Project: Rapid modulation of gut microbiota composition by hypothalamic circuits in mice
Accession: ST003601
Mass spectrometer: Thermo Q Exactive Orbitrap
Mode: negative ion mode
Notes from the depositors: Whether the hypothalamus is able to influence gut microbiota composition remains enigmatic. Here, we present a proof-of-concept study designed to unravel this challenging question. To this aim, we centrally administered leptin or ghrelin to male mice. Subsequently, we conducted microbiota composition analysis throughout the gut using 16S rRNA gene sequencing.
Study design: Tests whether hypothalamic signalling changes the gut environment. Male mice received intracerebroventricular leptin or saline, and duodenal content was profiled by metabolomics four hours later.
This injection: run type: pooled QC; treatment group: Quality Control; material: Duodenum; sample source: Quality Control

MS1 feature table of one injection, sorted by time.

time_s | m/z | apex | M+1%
1879 | 156.0675 | 2.3e4 | -
1879 | 137.9680 | 2.2e4 | -
1879 | 128.9309 | 2.2e4 | -
1879 | 98.0258 | 1.8e4 | -
1882 | 183.0007 | 1.1e5 | -
1882 | 140.0113 | 6.7e4 | -
1882 | 164.8920 | 2.7e4 | -
1882 | 189.0780 | 2.7e4 | -
1882 | 450.2858 | 2.4e4 | -
1882 | 424.1769 | 2.3e4 | -
1885 | 132.8691 | 8.1e5 | -
1885 | 183.0051 | 1.4e5 | -
1885 | 304.2361 | 3.3e4 | -
1885 | 157.8731 | 2.2e4 | -
1885 | 179.0218 | 2.1e4 | -
1885 | 112.0054 | 2.1e4 | -
1888 | 137.0004 | 8.3e4 | -
1888 | 186.0426 | 3.5e4 | -
1888 | 229.0165 | 3.2e4 | -
1888 | 266.1507 | 2.9e4 | -
1888 | 204.9325 | 2.2e4 | -
1891 | 253.8350 | 3.9e4 | -
1891 | 91.0188 | 3.7e4 | -
1891 | 101.0255 | 3.3e4 | -
1891 | 180.9245 | 2.5e4 | -
1891 | 187.1093 | 2.4e4 | -
1891 | 172.8690 | 2.4e4 | -
1891 | 132.0678 | 2.3e4 | -
1891 | 113.0190 | 2.0e4 | -
1895 | 188.8620 | 3.7e4 | -
1895 | 213.9115 | 2.7e4 | -
1895 | 187.0263 | 2.6e4 | -
1895 | 155.9951 | 2.6e4 | -
1898 | 200.0322 | 3.4e4 | -
1898 | 90.9860 | 2.3e4 | -
1898 | 109.0169 | 2.2e4 | -
1901 | 182.9827 | 4.0e5 | -
1901 | 146.9616 | 5.8e4 | -
1901 | 173.0829 | 4.1e4 | -
1901 | 112.8973 | 3.5e4 | -
1901 | 273.0758 | 2.5e4 | -
1904 | 137.0003 | 6.2e4 | -
1904 | 128.9955 | 2.6e4 | -
1904 | 62.9925 | 2.5e4 | -
1904 | 132.0215 | 2.2e4 | -
1904 | 153.8697 | 1.8e4 | -
1908 | 172.0988 | 2.4e4 | -
1908 | 170.0471 | 2.3e4 | -
1911 | 90.9813 | 1.6e5 | -
1911 | 112.9827 | 5.7e4 | -
1911 | 177.0424 | 3.0e4 | -
1914 | 85.0299 | 2.4e4 | -
1917 | 146.9731 | 6.4e4 | -
1917 | 201.9978 | 2.5e4 | -
1917 | 74.9403 | 2.2e4 | -
1917 | 152.0476 | 2.0e4 | -
1917 | 382.1307 | 1.9e4 | -
1921 | 182.9580 | 2.8e4 | -
1924 | 132.8691 | 9.4e5 | -
1924 | 91.0016 | 6.2e5 | -
1924 | 193.9794 | 3.2e4 | -
1924 | 119.9870 | 2.4e4 | -
1927 | 90.9805 | 1.3e5 | -
1927 | 135.0212 | 5.1e4 | -
1927 | 92.0107 | 4.2e4 | -
1927 | 91.0216 | 3.4e4 | -
1927 | 84.0288 | 2.7e4 | -
1927 | 205.0366 | 2.2e4 | -
1927 | 417.8734 | 1.9e4 | -
1930 | 182.9981 | 3.3e5 | -
1930 | 229.0130 | 6.2e4 | -
1930 | 390.8539 | 2.7e4 | -
1930 | 156.0675 | 2.6e4 | -
1930 | 742.5395 | 2.5e4 | -
1934 | 142.0158 | 3.8e4 | -
1934 | 353.2005 | 3.7e4 | -
1934 | 184.9852 | 3.0e4 | -
1934 | 98.9076 | 3.0e4 | -
1934 | 193.0876 | 2.6e4 | -
1934 | 187.1093 | 2.5e4 | -
1934 | 160.0163 | 2.1e4 | -
1934 | 112.9554 | 2.0e4 | -
1934 | 219.8462 | 1.8e4 | -
1934 | 242.0523 | 1.8e4 | -
1937 | 228.9851 | 2.3e5 | -
1937 | 136.0357 | 3.6e4 | -
1937 | 159.0786 | 3.5e4 | -
1937 | 112.0054 | 3.0e4 | -
1937 | 212.9799 | 2.8e4 | -
1937 | 291.8988 | 2.8e4 | -
1937 | 188.0571 | 2.7e4 | -
1937 | 220.9681 | 2.5e4 | -
1937 | 159.8464 | 2.2e4 | -
1937 | 180.0344 | 2.0e4 | -
1940 | 117.0206 | 7.0e5 | -
1940 | 66.0097 | 4.7e5 | -
1940 | 182.9823 | 4.0e5 | -
1940 | 143.8662 | 3.4e4 | -
1940 | 514.2831 | 3.0e4 | -
1940 | 210.8434 | 2.2e4 | -
1940 | 146.0219 | 2.1e4 | -
1943 | 181.9486 | 3.4e4 | -
1943 | 194.0830 | 3.0e4 | -
1943 | 176.8440 | 2.3e4 | -
1947 | 140.0113 | 6.5e4 | -
1947 | 130.0885 | 2.8e4 | -
1950 | 182.9827 | 4.9e5 | -
1950 | 137.0004 | 6.9e4 | -
1950 | 205.8402 | 2.0e4 | -
1953 | 143.0361 | 2.7e4 | -
1956 | 91.0284 | 8.9e4 | -
1956 | 106.0421 | 2.7e4 | -
1956 | 163.0414 | 1.8e4 | -
1963 | 400.2790 | 3.3e4 | -
